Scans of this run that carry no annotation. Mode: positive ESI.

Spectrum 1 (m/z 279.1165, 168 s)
279.1187;1.00 227.1026;0.39 160.0446;0.38 147.0363;0.31 204.0718;0.29 205.0931;0.29 235.0892;0.22 205.0161;0.20
168.0498;0.17 257.1068;0.17

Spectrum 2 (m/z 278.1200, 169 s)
278.1209;1.00 227.1051;0.16 161.0669;0.15 183.0782;0.12 207.0536;0.08 196.0872;0.07 168.0543;0.07 155.0462;0.07
174.0718;0.06 163.0275;0.06

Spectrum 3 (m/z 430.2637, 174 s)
87.0445;1.00 413.2426;0.95 430.2644;0.54 133.0867;0.29 89.0584;0.19 415.2482;0.18 414.2457;0.15 177.1118;0.13
221.1423;0.08 217.1566;0.07

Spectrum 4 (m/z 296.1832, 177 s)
89.0598;1.00 133.0854;0.91 102.0673;0.29 177.1129;0.28 80.0552;0.18 124.0807;0.18 155.0987;0.18 146.0929;0.14
111.0723;0.08 199.1249;0.06

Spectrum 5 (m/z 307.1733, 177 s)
89.0605;1.00 133.0856;1.00 166.0889;0.94 144.0777;0.83 307.1692;0.65 177.1138;0.53 168.0558;0.18 221.1375;0.17
191.0812;0.16 203.0867;0.15

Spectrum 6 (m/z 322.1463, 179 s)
322.1444;1.00 182.0783;0.15 164.0745;0.12 249.1195;0.12 196.0829;0.11 251.0880;0.11 168.0591;0.10 181.0595;0.09
205.0907;0.09 145.0150;0.09

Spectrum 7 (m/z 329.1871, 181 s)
89.0598;1.00 133.0853;0.67 166.0908;0.41 144.0776;0.34 177.1112;0.23 188.1021;0.13 90.0639;0.10 329.1898;0.10
221.1385;0.10 102.0665;0.07

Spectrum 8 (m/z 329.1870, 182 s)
89.0595;1.00 133.0845;0.64 144.0779;0.59 166.0916;0.49 177.1102;0.28 188.1046;0.28 175.0936;0.14 87.0460;0.12
222.1461;0.12 134.0892;0.10

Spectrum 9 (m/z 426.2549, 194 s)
89.0597;1.00 133.0854;0.90 417.2414;0.55 177.1118;0.47 188.1031;0.42 166.0904;0.31 210.1168;0.28 144.0776;0.26
406.7497;0.25 417.7412;0.23

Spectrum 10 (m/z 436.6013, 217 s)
133.0845;1.00 89.0600;0.93 177.1098;0.46 166.0907;0.34 188.1036;0.31 221.1391;0.23 210.1189;0.21 175.0920;0.20
137.0615;0.19 102.0687;0.19

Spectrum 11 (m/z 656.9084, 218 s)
133.0853;1.00 89.0604;0.64 177.1107;0.38 221.1397;0.36 656.9031;0.27 124.0802;0.22 295.6889;0.16 243.1543;0.13
655.3506;0.12 265.1637;0.11

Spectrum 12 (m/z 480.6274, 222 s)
133.0845;1.00 89.0595;0.85 177.1113;0.70 221.1386;0.61 166.0910;0.30 188.1037;0.28 199.1234;0.22 155.0999;0.21
80.0542;0.19 232.1304;0.16

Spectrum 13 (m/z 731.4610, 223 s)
731.4598;1.00 133.0870;0.64 89.0603;0.46 722.9475;0.38 177.1140;0.20 725.4317;0.17 723.4589;0.16 155.0986;0.11
175.0948;0.09 210.1154;0.08

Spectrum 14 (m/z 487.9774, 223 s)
133.0854;1.00 89.0599;0.87 177.1112;0.79 221.1393;0.36 199.1241;0.22 155.1004;0.22 146.0924;0.20 166.0919;0.19
124.0798;0.18 188.1057;0.15

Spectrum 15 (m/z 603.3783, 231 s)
215.1273;1.00 259.1508;0.19 603.3790;0.19 585.3466;0.18 133.0873;0.15 303.1815;0.13 216.1324;0.10 567.3398;0.10
568.3436;0.07 89.0593;0.07

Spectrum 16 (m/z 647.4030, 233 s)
215.1272;1.00 647.4032;0.49 629.3752;0.24 303.1797;0.18 259.1521;0.17 216.1300;0.14 133.0865;0.14 89.0598;0.13
611.3651;0.11 347.2031;0.09

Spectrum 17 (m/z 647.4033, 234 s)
215.1275;1.00 647.3997;0.18 629.3726;0.17 133.0845;0.13 89.0597;0.11 303.1770;0.10 259.1534;0.09 197.1182;0.08
347.2049;0.08 611.3569;0.08

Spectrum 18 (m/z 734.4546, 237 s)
215.1270;1.00 734.4578;0.74 133.0839;0.22 259.1550;0.21 303.1847;0.18 216.1290;0.15 699.4130;0.12 89.0597;0.11
717.4475;0.09 241.1450;0.08

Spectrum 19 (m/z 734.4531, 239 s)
734.4596;1.00 215.1260;0.99 89.0591;0.22 259.1552;0.17 216.1321;0.17 303.1800;0.15 347.1962;0.13 133.0866;0.10
279.1756;0.09 717.4110;0.08

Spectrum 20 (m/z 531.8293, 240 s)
177.1129;1.00 133.0871;0.89 89.0588;0.78 155.1003;0.48 221.1397;0.46 146.0918;0.46 87.0450;0.38 80.0552;0.37
102.0680;0.35 144.0754;0.29

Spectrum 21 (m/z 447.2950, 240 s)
447.2953;1.00 428.3124;0.15 429.3179;0.10 272.2047;0.09 406.3445;0.07 221.1290;0.07 385.1425;0.07 431.2488;0.06
338.1098;0.06 176.1210;0.06

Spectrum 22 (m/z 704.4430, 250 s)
229.1414;1.00 704.4464;0.59 199.1349;0.21 230.1461;0.16 133.0843;0.14 687.4062;0.14 702.3317;0.14 341.1284;0.13
266.1693;0.12 424.2763;0.12

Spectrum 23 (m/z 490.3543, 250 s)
490.3556;1.00 430.3294;0.45 357.2777;0.30 431.3337;0.22 472.3404;0.18 161.1287;0.18 273.2227;0.18 255.2106;0.12
175.1452;0.11 110.0575;0.09

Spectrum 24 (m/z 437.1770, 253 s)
437.1736;1.00 377.1579;0.27 235.1309;0.23 378.1590;0.22 433.1884;0.22 175.1097;0.21 359.2252;0.13 403.1928;0.10
317.1403;0.09 147.0758;0.09

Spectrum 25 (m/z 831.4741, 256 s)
359.2214;1.00 360.2237;0.36 313.2159;0.33 341.2071;0.20 295.2037;0.10 361.2294;0.07 469.2820;0.06 471.3060;0.05
314.2169;0.05 231.1358;0.05

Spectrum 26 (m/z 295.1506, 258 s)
295.1493;1.00 153.1295;0.12 115.0558;0.09 252.0751;0.08 257.1557;0.07 232.0859;0.07 139.0715;0.07 140.9881;0.06
213.1466;0.06 222.0304;0.06

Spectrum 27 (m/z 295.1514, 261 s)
295.1530;1.00 235.1256;0.20 109.1035;0.16 253.1512;0.12 128.0583;0.11 293.1324;0.11 103.0932;0.09 177.0423;0.09
82.0745;0.09 222.9957;0.08

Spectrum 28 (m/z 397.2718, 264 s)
397.2663;1.00 149.1298;0.08 117.0690;0.05 293.1399;0.05 87.0939;0.04 131.0009;0.04 177.0215;0.04 319.1266;0.04
365.1310;0.04 383.3058;0.04

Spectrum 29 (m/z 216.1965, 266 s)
174.1846;1.00 216.1938;0.51 117.0645;0.17 156.1775;0.16 175.1855;0.15 163.1496;0.14 170.1194;0.11 197.1556;0.11
156.8130;0.09 195.0662;0.09

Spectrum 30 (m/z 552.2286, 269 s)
529.2121;1.00 547.2234;0.37 413.2343;0.36 530.2139;0.19 511.2100;0.18 548.2239;0.12 493.1858;0.10 133.0828;0.10
431.2477;0.10 414.2331;0.09

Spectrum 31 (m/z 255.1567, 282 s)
255.1542;1.00 240.1214;0.29 231.1139;0.23 230.9097;0.14 232.1166;0.12 249.1224;0.10 199.1464;0.10 222.1173;0.10
235.1225;0.10 211.1573;0.09

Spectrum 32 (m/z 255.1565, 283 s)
255.1537;1.00 240.1179;0.41 222.1084;0.24 249.1295;0.19 149.1304;0.13 239.1474;0.12 193.0553;0.10 222.0222;0.10
231.0926;0.10 89.0614;0.09

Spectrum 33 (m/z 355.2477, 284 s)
355.2451;1.00 141.0804;0.09 337.1818;0.08 183.1420;0.08 325.6551;0.08 135.8440;0.06 201.1230;0.05 147.1189;0.05
129.0405;0.05 335.2308;0.05

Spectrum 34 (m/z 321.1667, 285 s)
321.1624;1.00 261.1463;0.13 118.0840;0.11 117.0690;0.11 115.0551;0.09 281.0738;0.09 81.0708;0.09 237.0018;0.08
237.3010;0.08 202.1165;0.08

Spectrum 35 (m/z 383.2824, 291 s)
171.1380;1.00 172.1411;0.15 365.2498;0.11 381.1876;0.02

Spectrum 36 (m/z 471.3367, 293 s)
171.1378;1.00 453.3049;0.16 172.1409;0.11 454.3109;0.06 133.0850;0.03 471.3328;0.03 89.0592;0.03 469.2029;0.03

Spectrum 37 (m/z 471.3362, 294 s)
171.1376;1.00 453.3059;0.16 172.1409;0.11 454.3087;0.07 471.3375;0.04 133.0863;0.03 89.0604;0.03

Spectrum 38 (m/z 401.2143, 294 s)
401.2115;1.00 275.1073;0.12 394.1985;0.04 276.1110;0.03 335.1629;0.03 197.0214;0.02 293.1927;0.02 353.1614;0.02
187.9413;0.02 172.1161;0.02

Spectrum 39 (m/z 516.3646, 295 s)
171.1377;1.00 514.3588;0.25 497.3326;0.19 172.1416;0.11 498.3352;0.05 89.0593;0.04 133.0848;0.03 177.1122;0.02

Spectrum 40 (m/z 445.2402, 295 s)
445.2430;1.00 429.2988;0.13 319.1368;0.08 411.2934;0.06 443.2779;0.05 205.1541;0.05 161.0932;0.04 135.1245;0.03
147.1168;0.03 262.2320;0.03

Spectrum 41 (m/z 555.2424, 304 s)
555.2449;1.00 553.2605;0.56 173.1310;0.23 171.1353;0.21 495.2229;0.15 145.1019;0.09 133.0857;0.08 132.0882;0.06
493.2421;0.06 435.2000;0.06

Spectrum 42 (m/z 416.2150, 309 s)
119.0853;1.00 135.0798;0.11 120.0886;0.11 416.2100;0.03 129.0561;0.03 147.0611;0.03 391.1450;0.02 281.1385;0.02

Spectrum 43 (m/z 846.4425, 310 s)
415.2116;1.00 119.0856;0.63 432.2395;0.29 135.0798;0.27 416.2113;0.17 281.1399;0.12 433.2416;0.08 437.1953;0.06
120.0893;0.05 177.1074;0.04

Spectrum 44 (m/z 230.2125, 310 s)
230.2120;1.00 202.2170;0.26 212.1991;0.23 212.2325;0.08 203.1871;0.07 203.2225;0.07 147.1184;0.05 216.0440;0.04
213.2112;0.04 213.2415;0.04

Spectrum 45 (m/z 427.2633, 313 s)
285.2427;1.00 427.2619;0.18 286.2498;0.15 408.2550;0.12 155.0120;0.09 425.2150;0.07 365.2000;0.06 423.1682;0.06
425.2614;0.06 254.2456;0.05

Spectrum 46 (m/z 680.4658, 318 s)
680.4653;1.00 335.1633;0.16 133.0862;0.09 678.4179;0.09 144.0764;0.09 280.1659;0.07 652.0482;0.07 235.7943;0.06
539.3036;0.06 352.2099;0.06

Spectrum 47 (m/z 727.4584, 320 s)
415.2822;1.00 416.2836;0.31 433.2925;0.20 357.2768;0.14 358.2844;0.10 725.3354;0.07 411.3247;0.05 323.2574;0.05
359.2812;0.04 410.3260;0.04

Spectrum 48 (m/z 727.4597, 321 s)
415.2811;1.00 416.2844;0.21 433.2904;0.18 357.2776;0.12 358.2832;0.09 434.2930;0.07 323.2560;0.04 413.2656;0.03
725.3279;0.03 359.2827;0.03

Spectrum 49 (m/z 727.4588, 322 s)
415.2824;1.00 416.2861;0.23 433.2943;0.20 357.2784;0.11 358.2817;0.09 359.2867;0.06 413.2678;0.06 414.2697;0.04
417.2891;0.04 725.3344;0.04

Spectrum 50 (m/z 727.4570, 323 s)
415.2807;1.00 416.2852;0.20 433.2922;0.19 413.2646;0.16 358.2798;0.13 357.2769;0.09 434.2991;0.04 359.2852;0.04
414.2629;0.04 703.2995;0.03

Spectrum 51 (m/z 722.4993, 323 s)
357.2793;1.00 358.2813;0.41 410.3264;0.36 415.2820;0.29 413.2662;0.17 221.1548;0.09 405.1600;0.08 411.3248;0.08
375.2957;0.08 215.1826;0.08

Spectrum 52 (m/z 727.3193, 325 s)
415.2808;1.00 727.3195;0.80 725.3329;0.61 225.1623;0.29 667.3001;0.23 433.2945;0.22 285.1849;0.17 416.2845;0.16
413.2730;0.15 286.1935;0.15

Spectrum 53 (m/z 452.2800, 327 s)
311.2562;1.00 452.2758;0.60 423.1749;0.46 434.2596;0.30 312.2602;0.28 435.2668;0.21 280.2645;0.18 171.1356;0.16
405.1576;0.15 155.0084;0.15

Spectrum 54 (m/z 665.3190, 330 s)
665.3147;1.00 545.2778;0.28 185.1328;0.18 663.3795;0.18 605.2893;0.16 339.2979;0.15 133.0999;0.14 214.1667;0.14
357.1456;0.13 396.2850;0.13

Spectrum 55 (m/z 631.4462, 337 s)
199.1693;1.00 631.4464;0.14 200.1721;0.12 613.4164;0.10 89.0597;0.07 133.0854;0.05 614.4182;0.04 177.1107;0.02

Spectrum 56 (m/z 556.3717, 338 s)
199.1698;1.00 556.3693;0.50 200.1712;0.14 473.3397;0.09 103.0377;0.09 539.3430;0.08 133.0877;0.05 177.1124;0.05
87.0421;0.03 553.3394;0.03

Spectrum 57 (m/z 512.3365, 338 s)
199.1701;1.00 339.2896;0.27 512.3433;0.18 200.1717;0.07 155.0108;0.06 133.0860;0.06 103.0371;0.05 340.2933;0.04
265.2563;0.03 431.3216;0.03

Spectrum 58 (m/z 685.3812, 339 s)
605.4261;1.00 199.1682;0.56 606.4233;0.45 682.3221;0.18 177.1092;0.18 133.0845;0.17 682.4327;0.13 89.0588;0.11
683.3328;0.10 200.1704;0.07

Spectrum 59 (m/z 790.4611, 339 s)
693.4782;1.00 694.4836;0.44 199.1694;0.37 695.4927;0.10 133.0876;0.07 89.0597;0.06 177.1138;0.05 200.1775;0.05
689.5162;0.04 221.1452;0.04

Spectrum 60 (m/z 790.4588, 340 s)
693.4745;1.00 694.4794;0.38 199.1680;0.13 695.4786;0.09 689.5161;0.06 200.1737;0.04 688.5212;0.04 133.0883;0.03
177.1123;0.03 696.4789;0.02

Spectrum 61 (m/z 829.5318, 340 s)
737.5020;1.00 732.5455;0.77 733.5488;0.36 89.0602;0.25 133.0876;0.22 738.5051;0.20 734.5554;0.15 199.1690;0.10
715.5199;0.09 826.4912;0.09

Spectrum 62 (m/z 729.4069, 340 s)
649.4501;1.00 650.4521;0.23 199.1685;0.15 89.0571;0.11 725.4526;0.10 87.0425;0.08 644.4928;0.07 645.5070;0.07
385.1768;0.06 227.1980;0.06

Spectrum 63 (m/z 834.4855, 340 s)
737.5020;1.00 738.5081;0.38 739.5079;0.10 733.5500;0.07 89.0591;0.05 737.4084;0.05 734.5532;0.05 732.5502;0.05
199.1691;0.04 133.0871;0.03

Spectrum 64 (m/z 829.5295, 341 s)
737.5028;1.00 732.5471;0.60 733.5526;0.38 738.5051;0.15 133.0850;0.14 715.5262;0.11 177.1164;0.09 89.0591;0.09
734.5589;0.07 488.2882;0.06

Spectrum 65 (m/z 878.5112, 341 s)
781.5303;1.00 782.5329;0.42 783.5377;0.11 777.5760;0.11 133.0871;0.05 778.5815;0.04 89.0592;0.03 803.5614;0.03
776.5668;0.03 223.1530;0.02

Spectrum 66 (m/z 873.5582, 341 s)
776.5743;1.00 781.5314;0.87 777.5747;0.25 133.0856;0.20 89.0604;0.14 782.5316;0.13 778.5837;0.12 759.5479;0.12
257.2497;0.09 177.1112;0.06

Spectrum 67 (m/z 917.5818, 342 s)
825.5589;1.00 820.5989;0.98 821.6038;0.38 826.5624;0.26 803.5660;0.14 822.6082;0.12 133.0848;0.12 177.1143;0.11
89.0616;0.11 914.4440;0.04

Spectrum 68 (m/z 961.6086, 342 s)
869.5815;1.00 864.6270;0.87 865.6329;0.39 870.5867;0.30 177.1133;0.21 866.6307;0.17 89.0594;0.14 133.0849;0.13
221.1430;0.07 301.2707;0.07

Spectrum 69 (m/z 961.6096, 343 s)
864.6290;1.00 869.5828;0.83 865.6324;0.29 870.5887;0.22 89.0604;0.14 133.0868;0.13 866.6395;0.11 117.0914;0.08
257.2488;0.07 949.5372;0.05

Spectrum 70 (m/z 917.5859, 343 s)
825.5567;1.00 820.5985;0.81 821.6069;0.40 826.5598;0.14 133.0847;0.13 822.6147;0.09 803.5938;0.08 900.5518;0.07
177.1082;0.07 89.0600;0.06

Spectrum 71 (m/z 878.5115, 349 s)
781.5291;1.00 782.5331;0.39 783.5334;0.10 777.5841;0.09 89.0604;0.05 776.5762;0.04 133.0848;0.04 861.4940;0.03
778.5688;0.03 781.4341;0.03

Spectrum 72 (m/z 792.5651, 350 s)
693.4791;1.00 694.4761;0.51 792.5608;0.22 133.0852;0.15 89.0604;0.12 790.5833;0.10 117.0907;0.09 695.4700;0.08
177.1116;0.06 85.1007;0.04

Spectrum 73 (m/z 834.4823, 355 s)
737.5028;1.00 738.5049;0.39 739.5104;0.12 733.5551;0.06 133.0871;0.04 734.5424;0.03 732.5468;0.02

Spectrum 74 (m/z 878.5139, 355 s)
781.5270;1.00 782.5308;0.37 783.5374;0.13 777.5784;0.09 133.0877;0.04 778.5798;0.04

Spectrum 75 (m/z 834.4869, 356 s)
737.5031;1.00 738.5071;0.43 739.5093;0.12 733.5441;0.06 133.0851;0.03 734.5566;0.03 89.0579;0.02

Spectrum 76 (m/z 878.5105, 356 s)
781.5292;1.00 782.5332;0.44 783.5403;0.12 777.5743;0.07 778.5777;0.04 784.5359;0.03 177.1153;0.03 782.4371;0.02

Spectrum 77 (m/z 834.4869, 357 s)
737.5028;1.00 738.5065;0.37 739.5072;0.09 733.5538;0.07 734.5528;0.04 133.0860;0.03 177.1130;0.02 89.0588;0.02
759.5436;0.02

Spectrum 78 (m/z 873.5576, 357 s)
781.5287;1.00 776.5760;0.60 777.5752;0.35 782.5311;0.21 177.1123;0.11 133.0855;0.09 89.0613;0.06 778.5927;0.05
759.5447;0.04 301.2715;0.04

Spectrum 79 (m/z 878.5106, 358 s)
781.5298;1.00 782.5307;0.37 783.5355;0.10 777.5768;0.08 89.0596;0.04 778.5716;0.04 133.0853;0.03 177.1117;0.03
776.5732;0.02 803.5859;0.02

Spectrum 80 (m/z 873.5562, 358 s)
781.5262;1.00 776.5724;0.58 777.5758;0.35 782.5330;0.25 133.0853;0.15 177.1125;0.10 778.5730;0.10 257.2491;0.06
89.0594;0.06 221.1354;0.05

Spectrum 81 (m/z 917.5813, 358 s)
825.5569;1.00 820.6013;0.69 821.6028;0.32 826.5561;0.24 133.0876;0.11 89.0605;0.11 177.1131;0.09 822.6094;0.08
803.5715;0.05 221.1355;0.04

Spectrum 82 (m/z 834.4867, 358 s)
737.5038;1.00 738.5075;0.41 739.5117;0.10 733.5478;0.06 89.0596;0.04 759.5475;0.03 133.0859;0.03 719.4897;0.03
734.5589;0.02 740.5160;0.02

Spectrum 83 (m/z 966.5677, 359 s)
869.5831;1.00 870.5841;0.41 871.5900;0.13 865.6262;0.11 866.6381;0.04 133.0858;0.04 891.6262;0.03

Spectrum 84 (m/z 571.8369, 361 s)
89.0603;1.00 133.0852;0.70 529.3826;0.54 177.1105;0.50 523.8510;0.41 534.3502;0.39 531.8593;0.32 532.3604;0.32
520.8682;0.30 124.0801;0.21

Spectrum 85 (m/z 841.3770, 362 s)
841.3823;1.00 839.4015;0.29 781.3599;0.18 177.1128;0.11 782.3665;0.10 279.2108;0.09 721.3443;0.08 837.5289;0.07
133.0851;0.07 199.1402;0.07

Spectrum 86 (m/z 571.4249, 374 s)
227.2008;1.00 553.3953;0.16 228.2041;0.16 571.4246;0.10 554.3990;0.06 133.0863;0.05 89.0597;0.05 177.1123;0.03

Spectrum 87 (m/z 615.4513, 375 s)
227.2005;1.00 615.4512;0.18 597.4209;0.17 228.2040;0.15 133.0854;0.06 598.4247;0.05 89.0597;0.05 177.1120;0.03

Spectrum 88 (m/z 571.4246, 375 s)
227.2003;1.00 228.2039;0.15 553.3951;0.14 571.4242;0.10 133.0854;0.05 554.3973;0.05 89.0599;0.04 177.1114;0.02

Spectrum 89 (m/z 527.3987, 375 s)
227.2004;1.00 228.2034;0.15 509.3699;0.14 527.3983;0.04 510.3720;0.04 89.0595;0.04 133.0860;0.04

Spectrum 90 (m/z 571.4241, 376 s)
227.2003;1.00 553.3948;0.18 228.2034;0.14 571.4237;0.13 554.3976;0.06 133.0857;0.04 89.0597;0.04 177.1116;0.02

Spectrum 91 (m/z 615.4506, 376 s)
227.2004;1.00 228.2037;0.16 615.4501;0.12 597.4218;0.12 133.0858;0.05 89.0597;0.05 598.4263;0.04 177.1116;0.02

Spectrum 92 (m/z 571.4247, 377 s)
227.2005;1.00 553.3953;0.15 228.2038;0.15 571.4248;0.09 133.0855;0.04 554.3975;0.04 89.0599;0.04 177.1119;0.02

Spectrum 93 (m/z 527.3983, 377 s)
227.2004;1.00 228.2037;0.15 509.3679;0.15 527.3989;0.05 510.3718;0.05 89.0597;0.03 133.0853;0.03

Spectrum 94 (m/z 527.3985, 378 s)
227.2006;1.00 228.2036;0.15 509.3686;0.15 527.3971;0.05 510.3725;0.05 89.0598;0.04 133.0859;0.03

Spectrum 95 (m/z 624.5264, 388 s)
323.2555;1.00 622.0285;0.26 324.2592;0.20 325.2625;0.03

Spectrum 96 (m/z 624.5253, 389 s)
323.2558;1.00 622.0298;0.35 324.2595;0.19 325.2621;0.03 540.0076;0.02

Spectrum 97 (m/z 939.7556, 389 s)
639.4884;1.00 357.2310;0.55 339.2210;0.44 640.4916;0.38 375.2415;0.27 358.2348;0.12 340.2243;0.12 321.2118;0.11
641.4938;0.09 345.2383;0.09

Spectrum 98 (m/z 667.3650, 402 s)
667.3651;1.00 307.2621;0.24 607.3491;0.23 665.3809;0.22 325.2740;0.21 487.2973;0.14 605.3547;0.11 547.3268;0.10
606.3675;0.09 227.1986;0.08

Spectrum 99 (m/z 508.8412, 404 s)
255.2330;1.00 256.2347;0.19 177.1116;0.16 507.2926;0.11 133.0864;0.10 89.0598;0.07 500.8323;0.06 211.2097;0.06
227.1996;0.05 500.3304;0.05

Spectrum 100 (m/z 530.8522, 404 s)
255.2321;1.00 256.2367;0.35 133.0853;0.16 89.0587;0.13 530.8580;0.12 522.3421;0.08 529.3306;0.06 210.1201;0.06
257.2408;0.04 95.0842;0.04

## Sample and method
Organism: Homo sapiens
MS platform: maXis impact HD
Sample: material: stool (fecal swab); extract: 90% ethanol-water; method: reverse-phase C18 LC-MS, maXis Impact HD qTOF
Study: American Gut Phase 1 - Metabolomics
Repository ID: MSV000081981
